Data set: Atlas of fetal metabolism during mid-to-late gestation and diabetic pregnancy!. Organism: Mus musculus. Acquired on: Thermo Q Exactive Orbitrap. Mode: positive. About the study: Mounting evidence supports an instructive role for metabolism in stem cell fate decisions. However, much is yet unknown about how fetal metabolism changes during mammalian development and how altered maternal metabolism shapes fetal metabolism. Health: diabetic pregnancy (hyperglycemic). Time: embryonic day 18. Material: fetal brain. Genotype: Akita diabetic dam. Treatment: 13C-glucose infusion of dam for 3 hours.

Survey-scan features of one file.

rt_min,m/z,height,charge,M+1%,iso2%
1.77,200.1640,2.2e5,-,-,-
1.77,282.2341,2.0e5,-,-,-
1.77,336.2501,1.8e5,-,-,-
1.77,207.1585,1.6e5,-,-,-
1.77,280.3273,1.5e5,-,-,-
1.82,244.1904,2.1e5,-,-,-
1.82,209.1531,2.0e5,-,-,-
1.82,372.3098,1.7e5,-,-,-
1.82,432.2792,1.6e5,-,-,-
1.82,280.2173,1.4e5,-,-,-
1.82,216.1952,1.3e5,-,-,-
1.82,183.1014,9.6e4,-,-,-
1.87,309.2256,2.1e5,-,-,-
1.87,244.2267,2.1e5,-,-,-
1.87,207.1377,2.0e5,-,-,-
1.87,280.2083,2.0e5,-,-,-
1.87,109.1013,2.0e5,-,-,-
1.87,263.1726,1.9e5,-,-,-
1.87,266.2047,1.7e5,-,-,-
1.87,365.2998,1.5e5,-,-,-
1.87,563.4136,1.1e5,-,-,-
1.87,204.0685,1.1e5,-,-,-
1.87,520.3376,9.8e4,-,-,-
1.87,240.1589,8.7e4,-,-,-
1.87,518.3197,7.6e4,-,-,-
1.92,158.1172,1.6e5,-,-,-
1.92,283.1744,1.4e5,-,-,-
1.97,220.1536,2.0e5,-,-,-
1.97,216.1590,1.9e5,-,-,-
1.97,239.1748,1.8e5,-,-,-
1.97,221.1693,1.7e5,-,-,-
1.97,198.1485,1.6e5,-,-,-
1.97,213.1591,1.5e5,-,-,-
1.97,177.1115,7.4e4,-,-,-
1.97,330.1691,6.8e4,-,-,-
1.97,141.0907,6.5e4,-,-,-
1.97,107.0857,6.4e4,-,-,-
1.97,237.1953,6.0e4,-,-,-
2.02,229.1539,1.9e5,-,-,-
2.02,121.1010,1.7e5,-,-,-
2.02,186.1120,1.4e5,-,-,-
2.02,125.0960,1.3e5,-,-,-
2.02,218.1382,1.1e5,-,-,-
2.02,203.1385,1.1e5,-,-,-
2.02,199.1438,1.0e5,-,-,-
2.02,172.0964,7.7e4,-,-,-
2.02,144.1016,5.2e4,-,-,-
2.06,137.0806,1.7e5,-,-,-
2.06,194.1171,1.4e5,-,-,-
2.06,305.2635,1.3e5,-,-,-
2.06,260.1851,1.2e5,-,-,-
2.06,192.1807,8.8e4,-,-,-
2.06,86.0605,8.4e4,-,-,-
2.06,251.1021,8.2e4,-,-,-
2.06,101.0711,5.9e4,-,-,-
2.06,134.1173,5.9e4,-,-,-
2.11,192.1269,1.8e5,-,-,-
2.11,383.3256,1.4e5,-,-,-
2.11,217.1542,1.0e5,-,-,-
2.11,112.0870,8.0e4,-,-,-
2.11,136.0213,6.0e4,-,-,-
2.17,462.2966,1.8e5,-,-,-
2.17,125.0708,1.2e5,-,-,-
2.17,168.1226,1.1e5,-,-,-
2.17,197.0931,1.1e5,-,-,-
2.17,212.1041,6.7e4,-,-,-
2.17,201.1876,5.9e4,-,-,-
2.17,445.1637,5.2e4,-,-,-
2.17,320.2340,4.8e4,-,-,-
2.17,189.1311,3.8e4,-,-,-
2.17,200.1276,3.2e4,-,-,-
2.22,174.0217,1.9e5,1,15,-
2.22,151.0962,1.2e5,-,-,-
2.22,193.0944,1.1e5,-,-,-
2.22,156.1016,9.5e4,-,-,-
2.22,130.0862,8.0e4,-,-,-
2.22,180.0650,7.7e4,-,-,-
2.22,212.1769,6.8e4,-,-,-
2.22,162.1121,4.5e4,-,-,-
2.27,282.3443,8.9e4,-,-,-
2.27,579.3670,8.4e4,-,-,-
2.27,100.0760,6.9e4,-,-,-
2.27,383.2163,6.4e4,-,-,-
2.27,134.0809,4.6e4,-,-,-
2.27,208.1903,4.0e4,-,-,-
2.27,256.0582,3.9e4,-,-,-
2.32,208.1541,1.7e5,-,-,-
2.32,132.1018,6.7e4,-,-,-
2.32,354.2839,3.0e4,-,-,-
2.32,394.3516,2.5e4,-,-,-
2.38,282.3996,2.0e5,-,-,-
2.38,192.2271,1.6e5,-,-,-
2.38,234.1330,9.6e4,-,-,-
2.38,212.1278,7.6e4,-,-,-
2.38,190.0495,6.2e4,-,-,-
2.43,144.0652,7.3e4,-,-,-
2.43,509.1833,5.4e4,-,-,-
2.43,282.2090,4.7e4,-,-,-
2.43,432.2367,3.5e4,-,-,-
2.43,207.1237,3.5e4,-,-,-
2.43,476.1661,3.1e4,-,-,-
2.43,401.2464,2.7e4,-,-,-
2.43,214.2524,2.7e4,-,-,-
2.48,282.4083,1.4e5,-,-,-
2.48,176.0373,9.9e4,-,-,-
2.48,212.0131,8.3e4,-,-,-
2.48,123.0404,6.9e4,-,-,-
2.48,212.0837,5.6e4,-,-,-
2.48,243.0969,4.7e4,-,-,-
2.48,224.1852,2.9e4,-,-,-
2.48,155.0812,2.8e4,-,-,-
2.53,146.9800,1.1e5,-,-,-
2.53,404.3261,8.0e4,-,-,-
2.53,159.1125,5.9e4,-,-,-
2.53,161.0918,4.1e4,-,-,-
2.53,300.1018,3.0e4,-,-,-
2.53,177.0656,2.9e4,-,-,-
2.53,199.1073,1.8e4,-,-,-
2.53,176.1277,1.7e4,-,-,-
2.59,150.0580,6.9e4,-,-,-
2.59,88.0762,6.2e4,-,-,-
2.59,102.0552,4.8e4,-,-,-
2.59,332.3304,2.2e4,-,-,-
2.64,246.1693,2.1e5,1,12,-
2.64,154.0495,6.8e4,-,-,-
2.64,212.0586,6.2e4,-,-,-
2.64,262.0234,5.9e4,-,-,-
2.64,127.0501,5.5e4,-,-,-
2.64,123.0904,4.0e4,-,-,-
2.64,175.0475,3.0e4,-,-,-
2.64,434.3335,2.2e4,-,-,-
2.69,160.0965,1.4e5,-,-,-
2.69,380.0858,6.1e4,-,-,-
2.69,212.1301,6.0e4,-,-,-
2.69,147.0761,4.9e4,-,-,-
2.69,169.0968,1.7e4,-,-,-
2.74,206.0478,6.6e4,-,-,-
2.74,192.0904,4.8e4,-,-,-
2.74,123.0201,3.3e4,-,-,-
2.74,170.0921,3.1e4,-,-,-
2.74,235.1170,3.0e4,-,-,-
2.74,171.1374,2.2e4,-,-,-
2.74,173.0805,2.1e4,-,-,-
2.74,269.1489,1.5e4,-,-,-
2.80,212.0617,8.3e4,-,-,-
2.80,189.1231,6.5e4,-,-,-
2.80,209.0684,4.9e4,-,-,-
2.80,115.0503,3.6e4,-,-,-
2.80,233.0916,3.2e4,-,-,-
2.80,212.0528,2.3e4,-,-,-
2.80,167.0733,1.8e4,-,-,-
2.80,241.1041,1.7e4,-,-,-
2.80,232.1171,1.6e4,-,-,-
2.80,144.9272,1.5e4,-,-,-
2.80,266.1380,1.4e4,-,-,-
2.80,212.1110,1.3e4,-,-,-
2.85,297.1436,3.5e4,-,-,-
2.85,304.2990,3.3e4,-,-,-
2.85,204.0323,3.1e4,-,-,-
2.91,212.1768,9.1e4,-,-,-
2.91,148.1329,7.6e4,-,-,-
2.91,212.1051,6.2e4,-,-,-
2.91,142.0860,4.7e4,-,-,-
2.91,122.0811,4.2e4,-,-,-
2.91,145.0969,1.9e4,-,-,-
2.91,252.0477,1.5e4,-,-,-
2.91,159.0761,1.5e4,-,-,-
2.96,164.0372,8.2e4,-,-,-
2.96,169.0605,8.1e4,-,-,-
2.96,168.0652,7.6e4,-,-,-
2.96,217.1180,5.4e4,-,-,-
2.96,236.1670,2.3e4,-,-,-
2.96,109.0319,2.2e4,-,-,-
2.96,240.1014,2.0e4,-,-,-
2.96,170.0808,1.9e4,-,-,-
2.96,240.9998,1.5e4,-,-,-
2.96,261.1439,1.5e4,-,-,-
3.02,309.3253,1.9e5,1,24,-
3.02,286.1025,1.4e5,1,14,-
3.02,219.1334,5.8e4,-,-,-
3.02,219.0180,5.1e4,-,-,-
3.02,377.1444,3.9e4,-,-,-
3.02,462.1498,2.5e4,-,-,-
3.02,244.1174,2.1e4,-,-,-
3.02,308.0840,2.1e4,-,-,-
3.02,282.3433,2.0e4,-,-,-
3.02,81.3941,1.5e4,-,-,-
3.07,282.1557,8.3e4,1,18,-
3.07,168.1016,4.6e4,-,-,-
3.07,224.0911,4.4e4,-,-,-
3.07,260.1598,3.2e4,-,-,-
3.07,254.1015,3.1e4,-,-,-
3.07,229.0814,2.7e4,-,-,-
3.07,223.1073,2.5e4,-,-,-
3.07,143.0812,2.2e4,-,-,-
3.07,113.0710,2.2e4,-,-,-
3.07,90.0553,2.1e4,-,-,-
3.07,804.5509,1.9e4,-,-,-
3.07,164.0915,1.7e4,-,-,-
3.07,72.0442,1.3e4,-,-,-
3.12,258.0731,1.3e5,-,-,-
3.12,206.0807,1.2e5,1,13,-
3.12,312.1292,1.1e5,1,12,-
3.12,220.1282,6.6e4,-,-,-
3.12,313.1746,5.0e4,-,-,-
3.12,154.0606,4.7e4,-,-,-
3.12,305.0848,2.7e4,-,-,-
3.12,221.0148,1.9e4,-,-,-
3.12,180.0871,1.7e4,-,-,-
3.12,131.1065,1.5e4,-,-,-
3.12,405.1983,1.4e4,-,-,-
3.12,280.1399,1.4e4,-,-,-
3.12,137.1322,1.3e4,-,-,-
3.12,299.2768,1.2e4,-,-,-
3.17,151.0611,2.1e5,1,8,-
3.17,178.0529,7.8e4,-,-,-
3.17,453.1863,7.6e4,1,24,-
3.17,221.1149,5.3e4,-,-,-
3.17,179.0633,2.9e4,-,-,-
3.17,346.0723,2.4e4,-,-,-
3.17,102.0916,2.3e4,-,-,-
3.17,220.0944,2.0e4,-,-,-
3.17,223.1248,1.8e4,-,-,-
3.17,416.0268,1.5e4,-,-,-
3.17,386.1659,1.5e4,-,-,-
3.17,317.2870,1.3e4,-,-,-
3.17,295.3099,1.3e4,-,-,-
3.23,220.2050,1.5e5,1,11,-
3.23,220.0275,7.9e4,-,-,-
3.23,165.0859,4.0e4,-,-,-
3.23,282.1476,3.5e4,-,-,-
3.23,324.1838,3.1e4,-,-,-
3.23,220.1350,2.2e4,-,-,-
3.23,227.1019,1.9e4,-,-,-
3.23,104.0990,1.6e4,-,-,-
3.23,148.0966,1.5e4,-,-,-
3.23,171.1721,1.2e4,-,-,-
3.23,242.1996,1.2e4,-,-,-
3.23,227.1636,1.0e4,-,-,-
3.28,220.0315,1.5e5,-,-,-
3.28,220.1062,1.2e5,-,-,-
3.28,220.1085,1.1e5,-,-,-
3.28,246.1137,1.1e5,1,12,-
3.28,220.1030,4.2e4,-,-,-
3.28,245.1176,2.4e4,-,-,-
3.28,178.0352,1.9e4,-,-,-
3.28,311.1261,1.7e4,-,-,-
3.28,212.1639,1.5e4,-,-,-
3.28,273.1437,1.5e4,-,-,-
3.28,187.0960,1.2e4,-,-,-
3.33,281.2943,1.3e5,-,-,-
3.33,461.2092,1.0e5,-,-,-
3.33,113.0347,5.0e4,-,-,-
3.33,390.2222,3.1e4,-,-,-
3.33,264.0812,2.9e4,-,-,-
3.33,206.0663,2.6e4,-,-,-
3.33,269.1002,2.5e4,-,-,-
3.33,134.0599,2.0e4,-,-,-
3.33,223.0958,1.7e4,-,-,-
3.33,197.1279,1.6e4,-,-,-
3.33,261.0281,1.6e4,-,-,-
3.33,238.1795,1.3e4,-,-,-
3.33,259.0766,1.3e4,-,-,-
3.39,150.1122,8.7e4,-,-,-
3.39,212.0098,5.5e4,-,-,-
3.39,217.0818,3.7e4,-,-,-
3.39,98.0233,3.1e4,-,-,-
3.39,271.1131,1.8e4,-,-,-
3.39,156.9982,1.8e4,-,-,-
3.39,372.0765,1.7e4,-,-,-
3.39,143.0700,1.6e4,-,-,-
3.39,265.1751,1.5e4,-,-,-
3.39,396.9150,1.4e4,-,-,-
3.39,191.0481,1.4e4,-,-,-
3.44,220.1520,1.2e5,-,-,-
3.44,479.1906,6.4e4,-,-,-
3.44,323.0944,2.2e4,-,-,-
3.44,391.9594,1.7e4,-,-,-
3.44,346.1600,1.2e4,-,-,-
3.44,242.1387,1.1e4,-,-,-
3.44,144.9272,9.7e3,-,-,-
3.49,256.1649,1.1e5,-,-,-
3.49,184.0964,8.5e4,1,15,-
3.49,324.0906,7.5e4,-,-,-
3.49,182.0557,7.0e4,-,-,-
3.49,220.0996,2.1e4,-,-,-
3.49,251.0770,1.8e4,-,-,-
3.49,173.0918,1.8e4,-,-,-
3.49,175.1074,1.7e4,-,-,-
3.49,255.1444,1.4e4,-,-,-
3.49,243.1369,1.1e4,-,-,-
3.54,245.1489,1.7e5,1,13,-
3.54,220.0805,9.4e4,-,-,-
3.54,90.0554,7.7e4,-,-,-
3.54,242.1122,5.9e4,-,-,-
3.54,182.0478,4.9e4,-,-,-
3.54,257.1123,4.4e4,-,-,-
3.54,332.1845,2.4e4,-,-,-
3.54,135.0754,2.4e4,-,-,-
3.54,180.1015,1.9e4,-,-,-
3.54,264.1587,1.3e4,-,-,-
3.54,262.1430,1.2e4,-,-,-
3.60,146.0809,1.5e5,1,13,13
3.60,212.0131,1.3e5,-,-,-
3.60,245.0948,5.7e4,1,25,-
3.60,195.0962,3.1e4,-,-,-
3.60,169.0856,2.7e4,-,-,-
3.60,221.1481,2.0e4,-,-,-
3.60,427.1540,1.9e4,-,-,-
3.60,234.9818,1.8e4,-,-,-
3.60,196.0164,1.7e4,-,-,-
3.60,183.0763,1.6e4,-,-,-
3.65,114.0547,1.4e5,-,-,-
3.65,220.0848,7.8e4,-,-,-
3.65,190.0141,7.3e4,-,-,-
3.65,139.0499,7.1e4,-,-,-
3.65,200.0914,6.6e4,-,-,-
3.65,218.1019,6.2e4,-,-,-
3.65,185.0589,6.1e4,-,-,-
3.65,211.9959,5.2e4,-,-,-
3.65,276.1798,4.7e4,-,-,-
3.65,401.1011,4.2e4,-,-,-
3.65,342.2012,4.1e4,-,-,-
3.65,174.0756,3.5e4,-,-,-
3.65,126.0218,3.5e4,-,-,-
3.65,271.0915,3.1e4,-,-,-
3.65,189.1132,3.1e4,-,-,-
3.65,214.0683,2.4e4,-,-,-
3.65,139.0421,1.7e4,-,-,-
3.65,480.1933,1.4e4,-,-,-
3.70,219.1415,1.7e5,-,-,-
3.70,192.0862,1.5e5,1,15,-
3.70,171.0760,1.1e5,-,-,-
3.70,220.2015,7.3e4,-,-,-
3.70,146.1173,4.9e4,-,-,-
3.70,126.0661,2.8e4,-,-,-
3.70,213.0518,2.4e4,-,-,-
3.70,423.0827,2.4e4,-,-,-
3.70,328.1381,2.3e4,-,-,-
3.70,258.1695,2.2e4,-,-,-
3.70,246.1443,2.2e4,-,-,-
3.70,176.0701,2.0e4,-,-,-
3.70,188.0373,2.0e4,-,-,-
3.70,141.0836,1.4e4,-,-,-
3.70,208.0635,1.2e4,-,-,-
3.70,104.0822,1.1e4,-,-,-
3.76,215.1386,8.4e4,-,-,-
3.76,252.0893,2.4e4,-,-,-
3.76,141.1095,1.7e4,-,-,-
3.81,220.1444,7.9e4,-,-,-
3.81,333.1759,7.1e4,-,-,-
3.81,115.0866,6.8e4,-,-,-
3.81,253.0923,4.2e4,-,-,-
3.81,114.0810,3.7e4,-,-,-
3.81,186.0756,3.2e4,-,-,-
3.81,302.3044,2.8e4,-,-,-
3.81,300.2889,2.5e4,-,-,-
3.81,262.1924,1.8e4,-,-,-
3.81,371.1662,1.5e4,-,-,-
3.81,124.0393,1.3e4,-,-,-
3.81,174.1273,1.2e4,-,-,-
3.86,325.1529,1.0e5,-,-,-
3.86,120.0656,7.9e4,-,-,-
3.86,115.0633,6.6e4,-,-,-
3.86,227.1243,5.3e4,-,-,-
3.86,228.2680,4.8e4,-,-,-
3.86,136.0480,4.4e4,-,-,-
3.86,149.0805,4.0e4,-,-,-
3.86,279.1307,2.2e4,-,-,-
3.86,141.0208,1.7e4,-,-,-
3.86,171.0995,1.5e4,-,-,-
3.86,293.2577,1.5e4,-,-,-
3.92,228.2316,1.7e5,-,-,-
3.92,166.1068,1.6e5,1,15,-
3.92,385.1957,1.1e5,1,22,-
3.92,103.0541,7.2e4,-,-,-
3.92,294.1538,6.5e4,-,-,-
3.92,170.0920,5.5e4,-,-,-
3.92,355.0922,4.2e4,-,-,-
3.92,276.1950,3.8e4,-,-,-
3.92,352.1228,3.5e4,-,-,-
3.92,180.0322,2.8e4,-,-,-
3.92,447.3567,2.3e4,-,-,-
3.92,339.1401,2.1e4,-,-,-
3.92,158.1697,1.9e4,-,-,-
3.92,114.0581,1.9e4,-,-,-
3.92,254.1227,1.9e4,-,-,-
3.92,212.0696,1.8e4,-,-,-
3.92,357.1644,1.6e4,-,-,-
3.92,114.0828,1.5e4,-,-,-
3.92,171.1716,1.5e4,-,-,-
3.92,118.0685,1.3e4,-,-,-
3.92,198.0428,1.3e4,-,-,-
3.92,225.1341,1.3e4,-,-,-
3.92,384.2197,1.2e4,-,-,-
3.97,404.2168,1.7e5,1,24,-
3.97,167.0832,1.2e5,-,-,-
3.97,188.0676,8.9e4,-,-,-
3.97,149.0595,8.6e4,-,-,-
3.97,210.0498,7.4e4,-,-,-
